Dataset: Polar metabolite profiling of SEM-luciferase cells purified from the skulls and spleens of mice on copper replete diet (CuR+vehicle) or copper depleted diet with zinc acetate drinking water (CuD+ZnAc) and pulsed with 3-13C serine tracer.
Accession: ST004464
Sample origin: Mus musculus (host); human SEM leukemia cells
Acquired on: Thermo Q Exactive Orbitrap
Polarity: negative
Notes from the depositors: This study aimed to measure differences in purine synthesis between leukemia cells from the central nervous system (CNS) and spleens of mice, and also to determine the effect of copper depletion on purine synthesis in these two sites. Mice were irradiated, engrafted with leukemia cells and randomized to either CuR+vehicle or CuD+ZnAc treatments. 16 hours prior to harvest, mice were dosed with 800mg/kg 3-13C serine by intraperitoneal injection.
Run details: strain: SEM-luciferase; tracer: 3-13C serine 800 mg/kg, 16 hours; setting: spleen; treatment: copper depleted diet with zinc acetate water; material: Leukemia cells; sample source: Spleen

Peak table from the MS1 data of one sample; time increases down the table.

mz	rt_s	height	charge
817.508	101	2.9e5	1
534.304	101	2.8e5	-
98.396	101	2.7e5	-
795.522	101	2.7e5	-
843.524	101	1.8e5	-
311.151	101	1.4e5	-
788.552	102	3.5e6	-
834.534	102	2.9e6	1
654.305	102	2.2e6	1
861.556	102	1.8e6	1
883.540	102	1.6e6	1
764.529	102	1.2e6	1
484.307	102	9.9e5	1
473.284	102	9.5e5	-
857.525	102	9.5e5	1
907.537	102	6.1e5	1
769.508	102	5.4e5	1
771.524	102	4.8e5	1
392.762	102	4.5e5	-
762.513	102	4.4e5	-
98.398	102	4.4e5	-
784.518	102	3.6e5	-
807.506	102	2.8e5	-
945.362	102	2.7e5	-
793.508	102	2.5e5	-
367.232	102	2.1e5	-
867.522	102	2.0e5	-
881.524	102	1.8e5	-
767.549	103	1.3e6	-
404.762	103	5.3e5	-
570.128	103	4.7e5	-
384.057	103	4.0e5	-
434.310	103	3.8e5	-
645.171	103	3.6e5	-
489.279	103	2.3e5	-
83.025	104	1.2e6	-
307.265	104	1.0e6	-
285.087	104	5.7e5	-
311.296	104	3.5e5	-
462.258	104	3.5e5	-
154.995	104	2.4e5	-
842.562	105	3.1e6	-
265.148	105	1.8e6	-
305.249	105	1.5e6	-
871.597	105	1.2e6	1
329.249	105	1.1e6	1
248.080	105	1.1e6	-
269.132	105	1.1e6	-
269.249	105	1.0e6	-
336.022	105	9.3e5	-
869.581	105	8.5e5	-
790.551	105	8.0e5	-
828.580	105	7.2e5	-
848.605	105	6.5e5	-
461.250	105	5.4e5	-
626.274	105	4.9e5	-
307.082	105	4.1e5	-
410.003	105	3.8e5	-
793.549	105	3.7e5	-
277.218	105	3.3e5	-
758.504	105	3.3e5	-
309.154	105	2.9e5	-
313.175	105	2.8e5	-
265.029	107	3.3e6	1
820.576	107	2.9e6	-
303.234	107	2.6e6	1
844.577	107	2.5e6	1
766.545	107	2.3e6	-
423.021	107	1.5e6	-
866.562	107	1.4e6	1
309.281	107	9.4e5	-
268.983	107	8.6e5	-
615.173	107	8.6e5	1
369.981	107	7.9e5	-
723.521	107	6.4e5	1
284.260	107	5.7e5	-
328.287	107	5.1e5	-
749.536	107	5.0e5	-
179.018	107	5.0e5	-
854.597	107	4.5e5	-
383.009	107	4.4e5	-
815.033	107	4.3e5	-
474.287	107	4.1e5	-
809.521	107	3.7e5	-
673.485	107	3.2e5	-
332.175	107	3.0e5	-
241.073	107	2.9e5	-
895.594	107	2.9e5	-
359.297	107	2.6e5	-
700.532	107	2.4e5	-
182.932	107	2.3e5	-
98.509	107	2.0e5	-
155.993	108	3.0e6	-
482.255	108	2.7e6	1
251.096	108	2.0e6	1
327.234	108	2.0e6	1
391.025	108	1.9e6	1
379.033	108	1.7e6	-
420.034	108	1.4e6	1
253.218	108	1.3e6	1
